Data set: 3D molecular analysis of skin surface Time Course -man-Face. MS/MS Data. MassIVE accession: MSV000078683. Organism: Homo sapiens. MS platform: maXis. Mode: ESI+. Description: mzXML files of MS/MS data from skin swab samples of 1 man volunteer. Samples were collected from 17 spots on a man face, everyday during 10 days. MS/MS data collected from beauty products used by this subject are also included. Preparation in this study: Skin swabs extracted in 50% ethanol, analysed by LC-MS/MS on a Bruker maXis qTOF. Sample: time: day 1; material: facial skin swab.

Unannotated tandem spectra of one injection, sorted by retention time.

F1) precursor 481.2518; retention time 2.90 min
481.2568  1.00
325.1171  0.36
368.0164  0.35
423.1968  0.35
181.0459  0.33
424.0407  0.31
282.9237  0.30
267.1710  0.29
463.2689  0.26
320.8892  0.26
421.1808  0.24
465.2415  0.24
479.1541  0.23
249.1006  0.22
329.2281  0.21
452.2532  0.19
265.1351  0.17
479.2238  0.16

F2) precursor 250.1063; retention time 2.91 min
141.0682  1.00
208.9824  0.72
127.8832  0.70
189.0840  0.59
204.0744  0.56
142.9287  0.55
166.0828  0.54
190.0540  0.54
233.2165  0.52
131.9139  0.51
213.9604  0.51
120.9509  0.46
219.1001  0.46
132.0488  0.45
161.0600  0.45
231.1023  0.44
177.0618  0.43
168.1823  0.41

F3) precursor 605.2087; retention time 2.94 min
603.2046  1.00
181.0460  0.79
267.1647  0.69
497.1696  0.67
299.1417  0.56
265.1516  0.54
576.6716  0.50
192.0320  0.49
323.1466  0.49
406.1759  0.46
553.6543  0.46
308.1551  0.44
457.6746  0.44
415.1172  0.43
367.0971  0.41
349.0104  0.39
525.1781  0.39
354.8723  0.33

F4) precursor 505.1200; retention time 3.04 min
444.0303  1.00
418.1241  0.92
503.1642  0.90
211.1796  0.87
426.0894  0.83
267.1587  0.78
417.0951  0.78
209.1520  0.77
443.1374  0.77
268.0670  0.75
151.1090  0.73
135.1201  0.65
490.3159  0.65
291.1620  0.63
503.1215  0.63
324.0494  0.60
239.1293  0.58
212.1801  0.53

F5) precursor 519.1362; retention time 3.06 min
519.1376  1.00
323.1398  0.50
327.1232  0.41
480.4761  0.40
345.1546  0.38
177.1257  0.37
469.9205  0.35
389.9562  0.34
267.1292  0.33
329.0518  0.30
308.3022  0.26
241.0565  0.22
282.9879  0.16
480.9865  0.07
302.8297  0.04

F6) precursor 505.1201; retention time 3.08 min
211.1750  1.00
444.1092  0.83
191.1478  0.77
121.1043  0.70
265.0512  0.70
471.1678  0.69
408.0795  0.66
503.1430  0.65
442.2657  0.63
149.0631  0.61
250.0221  0.59
371.2041  0.59
136.1165  0.55
403.1573  0.54
490.3062  0.52
210.1639  0.49
281.3495  0.49
209.1495  0.46

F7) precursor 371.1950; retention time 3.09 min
165.0126  1.00
125.0632  0.51
293.1754  0.47
272.0634  0.46
297.1280  0.46
343.0758  0.44
121.0627  0.43
315.0692  0.42
180.1447  0.41
209.1568  0.41
109.1039  0.40
256.0786  0.39
137.0958  0.38
369.1286  0.38
131.9827  0.37
149.1336  0.37
267.1550  0.35
369.2196  0.33

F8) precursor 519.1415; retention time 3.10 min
519.1417  1.00
267.1550  0.62
345.1322  0.58
461.0488  0.46
502.0186  0.44
511.3098  0.43
253.1410  0.42
508.0029  0.42
305.1440  0.38
343.1790  0.37
432.6831  0.35
124.0969  0.34
135.0528  0.34
274.1124  0.32
301.1072  0.31
462.0793  0.31
381.1942  0.28
504.2105  0.28

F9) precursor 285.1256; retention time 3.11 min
181.0487  1.00
147.1134  0.82
177.9344  0.74
109.0997  0.72
213.1027  0.72
283.1581  0.72
275.1282  0.64
178.9606  0.59
250.1071  0.59
267.2689  0.59
273.0820  0.59
225.1155  0.52
267.0834  0.52
74.8908  0.39
192.9710  0.21
252.9226  0.08

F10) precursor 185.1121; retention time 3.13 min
141.9573  1.00
129.0632  0.73
137.1774  0.73
117.0583  0.71
123.0791  0.69
118.9392  0.66
137.0632  0.66
155.1081  0.65
163.1134  0.64
99.9673  0.62
137.0935  0.57
93.0797  0.56
87.8742  0.55
156.1360  0.55
162.0045  0.55
159.0642  0.51
164.0603  0.48
112.0168  0.47

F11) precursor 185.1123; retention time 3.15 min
185.1139  1.00
141.9625  0.18
133.0586  0.13
143.9977  0.12
98.9690  0.11
122.0634  0.10
145.1019  0.10
156.0217  0.10
160.0750  0.10
141.0270  0.09
145.9331  0.09
162.0097  0.09
151.0722  0.08
97.9677  0.08
118.9371  0.08
123.9041  0.08
163.1163  0.08
103.9564  0.08

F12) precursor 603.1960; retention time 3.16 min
287.0096  1.00
480.8206  0.98
549.2148  0.98
499.0934  0.91
135.0066  0.79
337.1556  0.79
396.0757  0.79
471.1292  0.79
518.1418  0.72
591.7237  0.72
265.1453  0.70
249.1105  0.64
559.8207  0.64
352.1820  0.62
359.1483  0.62
556.9941  0.62
555.1965  0.55
484.0599  0.51

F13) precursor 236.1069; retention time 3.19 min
159.0635  1.00
206.0441  0.39
110.0623  0.37
111.0417  0.36
234.1053  0.31
135.8705  0.17

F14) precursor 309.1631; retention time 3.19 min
309.1660  1.00
307.1062  0.73
241.0706  0.58
217.1311  0.44
232.1028  0.42
230.1603  0.39
291.1039  0.37
159.0493  0.36
167.0669  0.36
106.0858  0.36
179.0332  0.35
197.1181  0.35
307.1538  0.34
129.0700  0.33
155.0862  0.31
142.0950  0.30
292.0861  0.30
254.1206  0.29

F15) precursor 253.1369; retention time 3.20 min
253.1396  1.00
197.0564  0.24
135.0805  0.22
151.1136  0.22
180.0592  0.22
214.0042  0.21
237.1111  0.21
109.0974  0.20
248.0747  0.20
183.1354  0.20
168.1412  0.19
217.0605  0.18
148.0757  0.18
232.7428  0.17
193.0760  0.16
247.0851  0.15
158.9989  0.14
189.1635  0.14

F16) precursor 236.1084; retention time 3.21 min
159.0630  1.00
137.0585  0.60
160.0698  0.55
175.0760  0.52
119.0477  0.41
198.1167  0.39
117.0582  0.37
215.0595  0.34
211.0795  0.14

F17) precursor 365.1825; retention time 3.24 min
314.3806  1.00
348.2226  0.96
86.0276  0.93
236.1567  0.85
235.0164  0.83
112.1179  0.81
287.1105  0.78
307.8477  0.78
353.1385  0.76
105.0734  0.70
153.0231  0.70
275.9838  0.70
353.1123  0.69
236.1456  0.63
148.0560  0.57
218.1310  0.54
158.0918  0.48
344.1455  0.48

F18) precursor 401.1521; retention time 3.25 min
330.1130  1.00
383.1664  0.58
207.1050  0.47
209.0486  0.46
331.1153  0.46
156.0563  0.42
174.0771  0.41
308.0745  0.39
345.1540  0.39
383.1414  0.38
202.0692  0.38
203.0607  0.38
272.1421  0.36
323.1177  0.36
351.0992  0.34
351.1290  0.34
273.1212  0.33
307.1216  0.33

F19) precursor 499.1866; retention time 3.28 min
151.0378  1.00
465.2120  0.97
232.9706  0.85
354.0780  0.83
221.0992  0.80
136.0863  0.76
194.0757  0.76
267.1647  0.75
359.0764  0.75
368.3146  0.71
239.1289  0.69
281.0891  0.68
450.2159  0.66
265.1192  0.64
313.0869  0.63
497.1588  0.61
245.0839  0.59
309.1307  0.59

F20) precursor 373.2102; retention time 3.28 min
191.1409  1.00
151.0232  0.52
135.1198  0.49
371.0814  0.46
193.1645  0.44
135.0828  0.43
177.0922  0.41
209.1582  0.41
287.1140  0.41
202.1005  0.39
353.6736  0.39
345.1284  0.37
211.1677  0.36
246.0726  0.35
347.1057  0.35
241.1583  0.31
273.1050  0.31
263.1203  0.27

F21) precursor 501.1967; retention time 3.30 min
499.1919  1.00
501.1983  0.41
158.0969  0.36
475.0164  0.33
485.7164  0.30
350.0339  0.26
222.8993  0.25
281.1396  0.23
369.1135  0.22
444.1262  0.22
457.5387  0.22
272.0175  0.21
381.3031  0.21
479.1287  0.20
499.1378  0.20
447.2312  0.20
201.0890  0.19
268.1221  0.17

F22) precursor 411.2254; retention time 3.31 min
409.2216  1.00
310.0939  0.65
324.1207  0.56
123.0792  0.55
225.9614  0.51
330.9933  0.46
408.7071  0.45
301.6981  0.42
135.0204  0.37
340.1808  0.36
349.0925  0.34
353.7786  0.32
141.0955  0.31
211.0883  0.31
390.9510  0.31
227.0727  0.30
354.2355  0.30
355.1425  0.26

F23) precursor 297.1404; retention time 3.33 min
205.0850  1.00
279.1416  1.00
231.9600  0.85
104.0558  0.82
281.1256  0.82
178.1706  0.80
177.0116  0.78
163.1133  0.75
233.0950  0.75
191.0844  0.73
261.1286  0.72
193.1284  0.68
257.2549  0.67
259.0040  0.67
219.0795  0.62
221.2293  0.62
286.9182  0.60
275.2601  0.58

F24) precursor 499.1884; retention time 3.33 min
499.1893  1.00
460.1558  0.58
324.1956  0.56
173.0934  0.49
400.9461  0.48
497.2537  0.46
302.1093  0.43
410.1282  0.41
447.4538  0.40
317.1709  0.39
313.0233  0.38
464.2377  0.38
184.8496  0.37
497.1681  0.37
346.1161  0.34
233.0677  0.29
318.1712  0.29
497.2847  0.26

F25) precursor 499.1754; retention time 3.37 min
169.0534  1.00
496.2957  0.90
330.1608  0.89
346.0941  0.81
215.8921  0.77
497.1850  0.77
185.0939  0.75
204.9825  0.73
250.8346  0.67
452.9268  0.67
390.9783  0.65
461.1171  0.65
250.0567  0.62
295.0047  0.60
313.0904  0.60
367.1123  0.58
481.2261  0.58
441.2156  0.56

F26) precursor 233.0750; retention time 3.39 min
233.0781  1.00
172.0842  0.37
158.9613  0.35
231.1000  0.24
144.9920  0.15
151.0427  0.05

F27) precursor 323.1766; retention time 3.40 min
277.1058  1.00
181.0551  0.90
260.0590  0.73
261.0421  0.69
321.1676  0.68
199.0591  0.65
264.0217  0.63
275.0621  0.59
215.0420  0.54
185.9310  0.53
195.1445  0.52
285.1008  0.49
248.1468  0.46
321.2710  0.44
197.1151  0.43
321.3102  0.41
298.1477  0.38
236.0030  0.37

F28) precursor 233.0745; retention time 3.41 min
219.0856  1.00
207.0852  0.97
221.1289  0.95
176.9905  0.79
175.1156  0.75
231.1062  0.75
117.9990  0.66
134.1730  0.62
162.9482  0.61
231.0820  0.59
188.9583  0.57
194.9500  0.56
183.1005  0.54
159.9616  0.49
135.0504  0.48
169.0845  0.48
230.0182  0.44
206.1154  0.34

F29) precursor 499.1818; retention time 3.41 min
499.1867  1.00
402.0950  0.21
463.2352  0.21
151.0389  0.19
131.0492  0.18
137.0609  0.18
262.0947  0.17
480.0700  0.17
283.1473  0.16
161.0610  0.15
193.0816  0.15
305.1092  0.15
211.0015  0.14
386.1021  0.14
306.0346  0.13
384.6604  0.13
435.0419  0.13
315.0833  0.13

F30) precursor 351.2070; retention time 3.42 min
349.2146  1.00
349.1592  0.98
315.0692  0.89
349.1869  0.87
294.0962  0.83
313.1820  0.81
272.9110  0.79
122.0677  0.70
310.9249  0.70
285.1076  0.66
293.1550  0.55
343.3486  0.53
238.2034  0.28
